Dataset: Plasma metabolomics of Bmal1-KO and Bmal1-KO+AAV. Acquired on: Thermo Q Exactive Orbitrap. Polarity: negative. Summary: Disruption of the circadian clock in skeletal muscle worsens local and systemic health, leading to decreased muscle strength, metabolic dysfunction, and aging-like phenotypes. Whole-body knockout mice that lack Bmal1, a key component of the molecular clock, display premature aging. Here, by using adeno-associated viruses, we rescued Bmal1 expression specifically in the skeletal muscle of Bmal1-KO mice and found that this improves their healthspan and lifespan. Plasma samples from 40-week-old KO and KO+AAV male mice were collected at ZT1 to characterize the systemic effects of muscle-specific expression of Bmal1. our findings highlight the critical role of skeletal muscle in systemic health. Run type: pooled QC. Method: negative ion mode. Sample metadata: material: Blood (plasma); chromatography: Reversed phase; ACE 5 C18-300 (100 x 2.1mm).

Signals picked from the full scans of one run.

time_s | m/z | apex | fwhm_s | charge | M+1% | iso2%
36 | 202.941 | 5.0e5 | 3 | 1 | 6 | 1
36 | 196.943 | 3.7e5 | 2 | 1 | 6 | 17
36 | 294.946 | 3.0e5 | 2 | 1 | 7 | 26
36 | 164.962 | 2.3e5 | 3 | 1 | 3 | -
36 | 106.993 | 1.9e5 | 3 | - | - | -
37 | 280.940 | 7.3e5 | 2 | 1 | 6 | -
37 | 252.945 | 3.1e5 | 2 | - | - | -
37 | 308.937 | 2.6e5 | 2 | 1 | 4 | -
37 | 212.957 | 6.3e5 | 3 | - | - | -
37 | 240.952 | 5.9e5 | 2 | - | - | -
37 | 378.882 | 2.1e5 | 2 | - | - | -
37 | 270.898 | 3.5e5 | 3 | - | - | -
37 | 342.915 | 1.8e5 | 2 | - | - | -
37 | 340.885 | 1.8e5 | 4 | - | - | -
37 | 174.956 | 1.1e7 | 3 | 1 | 4 | 1
37 | 272.898 | 3.4e6 | 3 | 1 | 4 | 2
37 | 158.978 | 2.4e6 | 4 | 1 | 13 | 14
37 | 146.961 | 8.2e5 | 3 | 1 | 2 | -
37 | 269.898 | 3.3e5 | 3 | - | - | -
37 | 130.983 | 3.0e5 | 3 | 1 | 12 | 16
38 | 254.941 | 1.1e6 | 3 | 1 | 5 | -
38 | 304.913 | 1.1e6 | 2 | 1 | 6 | -
38 | 282.936 | 8.7e5 | 3 | - | - | -
38 | 288.936 | 5.6e5 | 2 | 1 | 18 | 17
38 | 344.911 | 3.1e5 | 2 | 1 | 8 | -
38 | 380.879 | 2.7e5 | 2 | - | - | -
38 | 178.949 | 2.5e5 | 3 | - | - | -
38 | 352.884 | 2.4e5 | 3 | - | - | -
38 | 386.878 | 1.9e5 | 2 | 1 | 23 | 39
38 | 180.973 | 1.5e7 | 3 | 1 | 4 | 1
38 | 152.978 | 1.2e7 | 4 | 1 | 2 | -
38 | 402.856 | 5.8e5 | 2 | 1 | 6 | -
38 | 271.899 | 5.6e5 | 3 | - | - | -
38 | 186.958 | 4.6e5 | 2 | - | - | -
38 | 136.983 | 3.1e5 | 3 | 1 | 2 | -
38 | 238.964 | 3.0e5 | 2 | - | - | -
38 | 252.903 | 2.8e5 | 3 | - | - | -
38 | 102.948 | 1.8e5 | 3 | - | - | -
38 | 214.953 | 8.7e5 | 2 | 1 | 2 | -
38 | 108.988 | 4.4e5 | 4 | - | - | -
38 | 320.886 | 3.8e5 | 3 | 1 | 10 | -
38 | 164.927 | 2.2e5 | 4 | - | - | -
38 | 310.933 | 1.9e5 | 4 | 1 | 5 | -
38 | 150.963 | 1.9e5 | 3 | - | - | -
38 | 146.938 | 1.4e6 | 4 | 1 | 2 | 1
38 | 230.955 | 1.2e6 | 3 | - | - | -
39 | 190.928 | 1.1e6 | 4 | - | - | -
39 | 202.961 | 1.9e5 | 3 | - | - | -
39 | 154.974 | 1.6e6 | 3 | 1 | 3 | -
40 | 161.093 | 2.0e6 | 1 | 1 | 8 | -
40 | 124.983 | 6.8e5 | 4 | - | - | -
40 | 242.943 | 4.9e5 | 4 | 1 | 6 | -
40 | 198.936 | 4.3e5 | 2 | - | - | -
40 | 229.080 | 3.6e5 | 1 | 1 | 8 | -
40 | 132.868 | 7.8e5 | 2 | - | - | -
40 | 134.865 | 7.5e5 | 2 | - | - | -
40 | 226.969 | 6.7e5 | 1 | - | - | -
40 | 213.106 | 6.3e5 | 1 | 1 | 7 | -
40 | 210.992 | 3.1e5 | 1 | 1 | 12 | 13
40 | 136.863 | 3.0e5 | 2 | - | - | -
40 | 176.962 | 2.8e5 | 2 | - | - | -
40 | 294.956 | 2.3e5 | 1 | - | - | -
40 | 278.982 | 2.0e5 | 1 | - | - | -
40 | 183.096 | 2.3e5 | 2 | - | - | -
40 | 265.120 | 2.1e5 | 1 | - | - | -
40 | 281.094 | 2.1e5 | 1 | - | - | -
40 | 346.969 | 1.9e5 | 1 | - | - | -
41 | 200.965 | 2.5e5 | 3 | - | - | -
41 | 283.999 | 8.3e5 | 3 | - | - | -
41 | 540.975 | 4.4e5 | 3 | - | - | -
41 | 524.001 | 3.8e5 | 3 | - | - | -
41 | 488.962 | 2.7e5 | 2 | - | - | -
41 | 285.000 | 5.1e6 | 3 | 1 | 7 | -
41 | 337.013 | 4.7e6 | 3 | 1 | 7 | 3
41 | 232.986 | 3.6e6 | 3 | 1 | 5 | 2
41 | 457.015 | 2.3e6 | 3 | 1 | 10 | 4
41 | 405.001 | 1.8e6 | 3 | 1 | 10 | 4
41 | 352.987 | 1.6e6 | 3 | 1 | 8 | 5
41 | 525.002 | 1.1e6 | 3 | 1 | 14 | 6
41 | 300.974 | 1.1e6 | 3 | 1 | 7 | -
41 | 472.988 | 9.3e5 | 3 | 1 | 11 | -
41 | 629.029 | 7.4e5 | 3 | 1 | 18 | 6
41 | 420.975 | 5.8e5 | 3 | 1 | 11 | -
41 | 404.000 | 4.6e5 | 3 | - | - | -
41 | 645.003 | 4.1e5 | 3 | 1 | 16 | -
41 | 576.014 | 3.9e5 | 3 | - | - | -
41 | 368.961 | 3.6e5 | 3 | - | - | -
41 | 749.029 | 3.2e5 | 2 | - | - | -
41 | 351.986 | 2.6e5 | 3 | - | - | -
41 | 768.096 | 2.4e5 | 2 | - | - | -
41 | 644.001 | 1.8e5 | 3 | - | - | -
42 | 97.011 | 2.7e7 | 4 | - | - | -
42 | 217.012 | 1.3e7 | 4 | 1 | 5 | 2
42 | 112.985 | 9.8e6 | 4 | 1 | 2 | -
42 | 164.999 | 6.1e6 | 4 | - | - | -
42 | 389.027 | 3.5e6 | 3 | 1 | 10 | 4
42 | 216.012 | 2.1e6 | 4 | - | - | -
42 | 96.010 | 2.1e6 | 4 | - | - | -
42 | 561.041 | 1.6e6 | 3 | 1 | 13 | 7
42 | 388.026 | 1.1e6 | 3 | - | - | -
42 | 577.015 | 9.7e5 | 3 | 1 | 15 | 6
42 | 456.014 | 8.1e5 | 3 | - | - | -
42 | 560.040 | 7.2e5 | 3 | - | - | -
42 | 681.042 | 6.2e5 | 3 | 1 | 21 | -
42 | 248.960 | 3.8e5 | 3 | - | - | -
42 | 628.028 | 3.6e5 | 3 | - | - | -
42 | 732.055 | 3.2e5 | 3 | - | - | -
42 | 147.010 | 3.0e5 | 4 | - | - | -
42 | 319.038 | 2.8e5 | 3 | - | - | -
42 | 475.079 | 2.8e5 | 3 | - | - | -
42 | 99.016 | 2.5e5 | 4 | - | - | -
42 | 696.016 | 1.8e5 | 2 | - | - | -
42 | 748.028 | 1.8e5 | 2 | - | - | -
42 | 269.026 | 1.1e7 | 3 | 1 | 7 | 2
42 | 509.028 | 2.2e6 | 3 | 1 | 11 | 5
42 | 492.053 | 1.4e6 | 3 | - | - | -
42 | 440.040 | 1.3e6 | 3 | - | - | -
42 | 508.027 | 9.3e5 | 3 | - | - | -
42 | 664.068 | 4.2e5 | 3 | - | - | -
42 | 592.989 | 4.1e5 | 3 | - | - | -
42 | 697.016 | 3.7e5 | 3 | 1 | 16 | -
42 | 231.985 | 3.1e5 | 3 | - | - | -
42 | 471.987 | 2.6e5 | 3 | - | - | -
42 | 801.043 | 2.6e5 | 3 | - | - | -
42 | 439.040 | 2.6e5 | 3 | - | - | -
42 | 784.069 | 2.2e5 | 2 | 2 | 60 | -
42 | 267.024 | 2.0e5 | 3 | - | - | -
42 | 853.057 | 1.9e5 | 3 | - | - | -
42 | 905.070 | 1.8e5 | 2 | - | - | -
42 | 149.025 | 1.4e7 | 4 | - | - | -
42 | 200.038 | 4.0e6 | 4 | - | - | -
42 | 441.041 | 3.5e6 | 3 | 1 | 11 | 4
42 | 493.054 | 2.7e6 | 3 | 1 | 12 | 5
42 | 268.025 | 2.5e6 | 3 | - | - | -
42 | 320.039 | 2.2e6 | 3 | - | - | -
42 | 372.052 | 1.6e6 | 3 | - | - | -
42 | 336.013 | 1.1e6 | 3 | - | - | -
42 | 613.055 | 9.9e5 | 3 | 1 | 16 | -
42 | 408.092 | 7.0e5 | 3 | - | - | -
42 | 612.054 | 5.5e5 | 3 | - | - | -
42 | 596.080 | 5.5e5 | 3 | - | - | -
42 | 163.998 | 5.1e5 | 4 | - | - | -
42 | 717.082 | 4.4e5 | 3 | 1 | 23 | 6
42 | 303.064 | 3.5e5 | 3 | - | - | -
42 | 785.069 | 3.3e5 | 3 | - | - | -
42 | 716.082 | 2.8e5 | 3 | - | - | -
42 | 769.096 | 2.8e5 | 3 | - | - | -
42 | 201.039 | 1.6e7 | 4 | 1 | 5 | 2
42 | 253.052 | 9.4e6 | 3 | 1 | 6 | -
42 | 321.040 | 7.1e6 | 3 | 1 | 8 | 3
42 | 305.066 | 4.9e6 | 3 | 1 | 9 | 3
42 | 373.053 | 4.0e6 | 3 | 1 | 10 | 4
42 | 425.067 | 3.2e6 | 3 | 1 | 11 | 4
42 | 252.051 | 3.0e6 | 3 | - | - | -
42 | 148.024 | 2.3e6 | 4 | - | - | -
42 | 477.081 | 2.1e6 | 3 | 1 | 12 | 5
42 | 304.065 | 1.9e6 | 3 | - | - | -
42 | 545.068 | 1.6e6 | 3 | 1 | 14 | 6
42 | 424.066 | 1.5e6 | 3 | - | - | -
42 | 476.080 | 1.2e6 | 3 | - | - | -
42 | 529.094 | 1.0e6 | 3 | 1 | 14 | 5
42 | 544.067 | 9.1e5 | 3 | - | - | -
42 | 665.069 | 7.3e5 | 3 | 1 | 14 | -
42 | 649.095 | 5.7e5 | 3 | 1 | 15 | -
42 | 251.037 | 5.2e5 | 3 | - | - | -
42 | 733.056 | 4.4e5 | 3 | - | - | -
42 | 267.010 | 4.1e5 | 3 | - | - | -
42 | 251.051 | 3.8e5 | 3 | - | - | -
42 | 680.041 | 3.5e5 | 3 | - | - | -
42 | 701.109 | 2.9e5 | 3 | - | - | -
42 | 491.053 | 2.6e5 | 3 | - | - | -
42 | 837.084 | 2.4e5 | 2 | - | - | -
42 | 166.002 | 2.1e5 | 4 | - | - | -
42 | 151.029 | 2.1e5 | 3 | - | - | -
42 | 836.083 | 2.0e5 | 2 | - | - | -
42 | 409.093 | 1.4e6 | 3 | 1 | 11 | -
42 | 597.081 | 8.9e5 | 3 | - | - | -
42 | 528.093 | 6.1e5 | 3 | - | - | -
42 | 581.108 | 5.1e5 | 3 | 1 | 21 | -
42 | 460.106 | 4.7e5 | 3 | - | - | -
42 | 580.107 | 4.0e5 | 3 | - | - | -
42 | 648.094 | 3.4e5 | 3 | - | - | -
42 | 423.066 | 3.2e5 | 3 | - | - | -
42 | 371.052 | 2.6e5 | 3 | - | - | -
42 | 700.108 | 2.4e5 | 3 | - | - | -
42 | 355.078 | 2.3e5 | 3 | - | - | -
42 | 543.066 | 2.1e5 | 3 | - | - | -
42 | 199.023 | 1.9e5 | 4 | - | - | -
43 | 357.080 | 2.1e6 | 3 | 1 | 11 | 4
43 | 356.079 | 1.0e6 | 3 | - | - | -
43 | 461.107 | 8.0e5 | 3 | 1 | 12 | -
43 | 98.015 | 6.2e5 | 4 | - | - | -
43 | 513.120 | 2.9e5 | 3 | 1 | 18 | -
43 | 633.121 | 2.2e5 | 3 | 1 | 21 | -
43 | 512.119 | 1.9e5 | 3 | - | - | -
43 | 141.002 | 1.9e5 | 5 | - | - | -
43 | 821.109 | 1.8e5 | 2 | - | - | -
43 | 527.092 | 1.8e5 | 3 | - | - | -
43 | 150.028 | 5.4e5 | 4 | - | - | -
43 | 199.037 | 3.3e5 | 4 | - | - | -
43 | 255.057 | 2.3e5 | 3 | - | - | -
43 | 287.003 | 1.9e5 | 4 | - | - | -
43 | 632.120 | 1.9e5 | 3 | - | - | -
43 | 190.999 | 2.1e5 | 4 | - | - | -
44 | 184.991 | 6.0e5 | 5 | - | - | -
44 | 272.105 | 3.1e5 | 2 | 1 | 11 | -
44 | 212.083 | 2.3e5 | 2 | - | - | -
44 | 331.096 | 2.2e5 | 1 | - | - | -
44 | 324.118 | 2.1e5 | 2 | 1 | 17 | -
44 | 349.051 | 2.1e5 | 1 | - | - | -
44 | 220.091 | 8.3e5 | 2 | 1 | 9 | -
44 | 206.075 | 6.7e5 | 2 | 1 | 8 | -
44 | 279.081 | 4.1e5 | 2 | 1 | 7 | -
44 | 208.062 | 4.0e5 | 1 | - | - | -
44 | 297.038 | 3.6e5 | 2 | - | - | -
44 | 260.076 | 2.3e5 | 1 | - | - | -
44 | 295.055 | 2.0e5 | 1 | - | - | -
44 | 313.012 | 2.0e5 | 2 | - | - | -
44 | 276.050 | 1.9e5 | 1 | - | - | -
44 | 236.065 | 1.9e5 | 1 | - | - | -
44 | 156.049 | 1.6e6 | 1 | 1 | 4 | -
44 | 154.062 | 1.4e6 | 2 | 1 | 6 | -
44 | 168.077 | 9.0e5 | 2 | 1 | 7 | -
44 | 227.068 | 8.5e5 | 2 | 1 | 8 | 6
44 | 245.024 | 8.4e5 | 2 | 1 | 7 | 10
44 | 225.117 | 8.4e5 | 1 | - | - | -
44 | 176.021 | 7.4e5 | 1 | - | - | -
44 | 172.022 | 3.9e5 | 1 | - | - | -
44 | 277.131 | 2.9e5 | 1 | - | - | -
44 | 228.960 | 2.8e5 | 1 | - | - | -
44 | 191.994 | 2.5e5 | 1 | - | - | -
44 | 256.955 | 2.5e5 | 1 | - | - | -
44 | 241.091 | 2.2e5 | 1 | - | - | -
44 | 174.956 | 2.0e5 | 2 | - | - | -
44 | 224.036 | 1.9e5 | 1 | - | - | -
44 | 141.038 | 1.8e5 | 2 | - | - | -
44 | 173.104 | 1.5e6 | 2 | 1 | 7 | -
44 | 104.035 | 9.9e5 | 2 | 1 | 3 | -
44 | 206.984 | 3.4e5 | 1 | - | - | -
44 | 191.010 | 3.4e5 | 1 | - | - | -
44 | 154.970 | 3.4e5 | 1 | - | - | -
44 | 138.997 | 3.0e5 | 1 | - | - | -
44 | 260.998 | 2.8e5 | 2 | - | - | -
44 | 243.041 | 2.6e5 | 3 | - | - | -
44 | 277.112 | 2.5e5 | 1 | - | - | -
44 | 210.062 | 2.4e5 | 1 | - | - | -
44 | 258.997 | 2.4e5 | 1 | - | - | -
44 | 104.953 | 2.2e5 | 1 | - | - | -
44 | 228.034 | 2.0e5 | 1 | - | - | -
44 | 161.994 | 2.0e5 | 1 | - | - | -
44 | 190.052 | 1.9e5 | 1 | - | - | -
45 | 160.842 | 7.1e6 | 1 | - | - | -
45 | 162.839 | 6.7e6 | 1 | - | - | -
45 | 164.836 | 2.1e6 | 1 | - | - | -
45 | 86.982 | 1.7e6 | 1 | - | - | -
45 | 102.956 | 6.1e5 | 1 | - | - | -
45 | 88.980 | 5.6e5 | 1 | - | - | -
45 | 146.020 | 5.5e5 | 1 | - | - | -
45 | 215.089 | 2.8e5 | 1 | - | - | -
45 | 208.934 | 2.6e5 | 1 | - | - | -
45 | 196.047 | 2.4e5 | 1 | - | - | -
45 | 148.017 | 1.8e5 | 1 | - | - | -
45 | 255.822 | 3.4e5 | 2 | - | - | -
45 | 257.819 | 3.3e5 | 3 | - | - | -
45 | 138.038 | 2.9e5 | 3 | - | - | -
45 | 120.012 | 1.9e5 | 2 | - | - | -
45 | 76.954 | 2.1e6 | 2 | - | - | -
45 | 221.060 | 2.0e6 | 3 | 1 | 7 | 4
45 | 239.016 | 1.7e6 | 3 | 1 | 7 | 9
45 | 78.951 | 1.5e6 | 4 | 1 | 4 | 19
45 | 165.992 | 1.3e6 | 2 | 1 | 2 | 37
45 | 120.936 | 3.6e5 | 1 | - | - | -
45 | 118.939 | 3.5e5 | 1 | - | - | -
45 | 180.023 | 2.5e5 | 1 | - | - | -
45 | 136.910 | 2.3e5 | 2 | - | - | -
45 | 195.997 | 2.0e5 | 2 | - | - | -
45 | 134.913 | 1.8e5 | 4 | - | - | -
45 | 124.007 | 7.1e6 | 2 | 1 | 2 | 4
45 | 209.081 | 9.6e5 | 2 | 1 | 6 | 32
45 | 174.015 | 7.8e5 | 2 | - | - | -
45 | 267.083 | 6.8e5 | 2 | 1 | 11 | 32
45 | 181.966 | 6.2e5 | 2 | - | - | -
45 | 189.989 | 4.7e5 | 3 | - | - | -
45 | 176.012 | 2.4e5 | 2 | - | - | -
45 | 183.963 | 2.0e5 | 2 | - | - | -
45 | 96.969 | 1.9e5 | 78 | - | - | -
46 | 225.099 | 5.5e6 | 2 | 1 | 9 | 1
46 | 132.030 | 4.9e6 | 3 | 1 | 4 | 1
46 | 310.965 | 1.9e6 | 2 | 1 | 10 | -
46 | 283.057 | 4.4e5 | 3 | 1 | 13 | 33
46 | 168.949 | 2.2e5 | 3 | - | - | -
46 | 352.950 | 2.2e5 | 2 | 1 | 13 | 38
46 | 115.003 | 2.0e5 | 2 | - | - | -
46 | 96.922 | 1.8e5 | 5 | - | - | -
46 | 339.992 | 4.2e5 | 2 | 1 | 10 | -
46 | 346.941 | 3.5e5 | 2 | 1 | 15 | 40
46 | 158.920 | 2.9e5 | 3 | - | - | -
46 | 130.925 | 1.9e5 | 3 | - | - | -
46 | 368.923 | 1.9e5 | 2 | 1 | 14 | 45
46 | 191.019 | 3.1e6 | 4 | 1 | 7 | 2
46 | 348.015 | 3.7e5 | 2 | 1 | 16 | -
46 | 384.062 | 1.9e5 | 2 | 1 | 17 | -
46 | 207.836 | 7.0e5 | 2 | - | - | -
46 | 304.025 | 3.0e5 | 2 | - | - | -
46 | 430.962 | 2.7e5 | 2 | 1 | 17 | -
46 | 304.972 | 2.4e5 | 3 | 1 | 6 | -
46 | 209.833 | 2.2e5 | 2 | - | - | -
47 | 250.954 | 1.0e7 | 3 | 1 | 7 | 31
47 | 232.988 | 4.8e6 | 3 | 1 | 7 | 2
47 | 80.974 | 3.1e6 | 3 | - | - | -
47 | 118.051 | 1.4e6 | 2 | 1 | 6 | -
47 | 82.971 | 1.4e6 | 3 | - | - | -
47 | 205.839 | 7.2e5 | 3 | - | - | -
47 | 260.983 | 5.5e5 | 3 | 1 | 9 | -
47 | 286.930 | 5.2e5 | 3 | 1 | 8 | 68
47 | 292.939 | 3.8e5 | 3 | 1 | 8 | 61
47 | 334.035 | 2.5e5 | 2 | 1 | 11 | -
47 | 166.027 | 3.4e5 | 2 | 1 | 4 | 32
47 | 266.991 | 3.2e5 | 4 | - | - | -
47 | 214.977 | 2.3e5 | 2 | - | - | -
47 | 346.035 | 2.5e5 | 2 | 1 | 13 | -
47 | 308.912 | 1.8e5 | 3 | - | - | -
47 | 130.051 | 3.6e5 | 4 | - | - | -
48 | 154.898 | 2.6e5 | 5 | - | - | -
48 | 217.015 | 2.1e5 | 2 | - | - | -
48 | 156.895 | 1.8e5 | 5 | - | - | -
48 | 197.807 | 3.0e7 | 5 | 1 | 2 | 49
48 | 195.811 | 2.4e7 | 5 | - | - | -
48 | 201.801 | 3.3e6 | 5 | - | - | -
48 | 92.927 | 1.6e6 | 5 | - | - | -
48 | 193.815 | 1.4e6 | 5 | - | - | -
48 | 94.925 | 1.1e6 | 5 | - | - | -
48 | 276.994 | 1.0e6 | 2 | 1 | 7 | 3
48 | 196.811 | 5.7e5 | 5 | - | - | -
48 | 215.032 | 4.3e5 | 3 | 1 | 9 | -
48 | 275.998 | 3.1e5 | 2 | - | - | -
48 | 203.798 | 2.8e5 | 4 | - | - | -
48 | 279.907 | 2.5e5 | 3 | 1 | 10 | 33
48 | 261.022 | 2.0e5 | 2 | 1 | 6 | -
48 | 202.998 | 1.8e5 | 2 | - | - | -
48 | 150.887 | 1.8e5 | 3 | - | - | -
48 | 140.994 | 4.9e5 | 2 | 1 | 17 | 36
48 | 362.030 | 2.7e5 | 2 | 1 | 15 | -
48 | 139.997 | 2.4e5 | 2 | - | - | -
48 | 239.114 | 5.0e6 | 3 | 1 | 11 | 1
48 | 297.073 | 6.2e5 | 2 | 1 | 10 | 33
48 | 281.099 | 7.5e5 | 2 | 1 | 10 | 30
48 | 232.093 | 2.0e5 | 2 | - | - | -
49 | 146.046 | 6.4e6 | 3 | 1 | 6 | 1
49 | 204.004 | 7.0e5 | 2 | 1 | 4 | 32
49 | 188.030 | 4.7e5 | 2 | 1 | 7 | 38
49 | 152.054 | 4.4e5 | 3 | - | - | -
49 | 128.035 | 2.8e5 | 3 | 1 | 5 | -
49 | 210.012 | 2.8e5 | 2 | - | - | -
50 | 210.065 | 4.6e5 | 2 | 1 | 6 | 35
50 | 130.992 | 2.4e6 | 4 | - | - | -
50 | 216.073 | 5.4e5 | 3 | 1 | 6 | 32
50 | 146.966 | 2.4e5 | 3 | - | - | -
50 | 187.861 | 2.3e5 | 3 | - | - | -
50 | 129.991 | 2.0e5 | 4 | - | - | -
50 | 174.088 | 5.9e6 | 3 | 1 | 6 | 1
50 | 131.082 | 1.4e6 | 3 | 1 | 5 | -
50 | 86.982 | 4.9e5 | 6 | - | - | -
50 | 232.046 | 4.4e5 | 3 | 1 | 7 | 34
50 | 103.973 | 4.3e5 | 3 | - | - | -
50 | 119.947 | 4.1e5 | 3 | - | - | -
50 | 221.851 | 8.9e5 | 2 | 1 | 25 | 90
50 | 226.102 | 3.6e5 | 2 | 1 | 8 | -
50 | 242.075 | 3.0e5 | 3 | 1 | 7 | -
50 | 185.875 | 2.8e5 | 2 | 1 | 16 | 67
50 | 225.845 | 2.5e5 | 2 | 1 | 6 | 12
50 | 220.855 | 2.2e5 | 2 | - | - | -
51 | 205.839 | 4.8e5 | 7 | - | - | -
51 | 207.836 | 4.4e5 | 7 | - | - | -
52 | 164.927 | 2.0e5 | 9 | - | - | -
53 | 102.956 | 5.4e5 | 9 | - | - | -
53 | 97.011 | 1.3e6 | 7 | 1 | 2 | 1
53 | 104.953 | 1.9e5 | 9 | - | - | -
53 | 198.936 | 2.4e5 | 72 | - | - | -
54 | 257.819 | 2.6e5 | 7 | - | - | -
54 | 255.822 | 2.7e5 | 7 | - | - | -
58 | 185.094 | 7.2e5 | 2 | 1 | 4 | 1
58 | 175.065 | 2.4e5 | 2 | 1 | 4 | 35
58 | 201.068 | 1.7e6 | 3 | 1 | 5 | -
58 | 191.039 | 6.6e5 | 3 | 1 | 4 | 33
58 | 169.057 | 3.6e5 | 2 | 1 | 3 | 30
58 | 166.069 | 2.9e5 | 3 | 1 | 8 | -
58 | 160.061 | 5.5e6 | 3 | 1 | 7 | 1
58 | 133.081 | 4.5e6 | 3 | 1 | 4 | -
58 | 91.059 | 2.8e6 | 3 | 1 | 3 | -
58 | 182.043 | 5.0e5 | 3 | 1 | 8 | -
58 | 289.151 | 3.4e5 | 2 | 1 | 8 | -
60 | 112.051 | 3.0e5 | 3 | 1 | 5 | -
60 | 178.977 | 3.9e5 | 71 | 1 | 4 | -
65 | 96.960 | 7.0e5 | 32 | - | - | -
66 | 273.055 | 1.9e5 | 3 | 1 | 9 | 8
67 | 267.047 | 6.5e6 | 3 | 1 | 9 | 9
67 | 289.029 | 1.4e6 | 3 | 1 | 9 | 9
67 | 132.012 | 1.9e5 | 3 | - | - | -
67 | 357.017 | 2.0e5 | 3 | 1 | 10 | 9
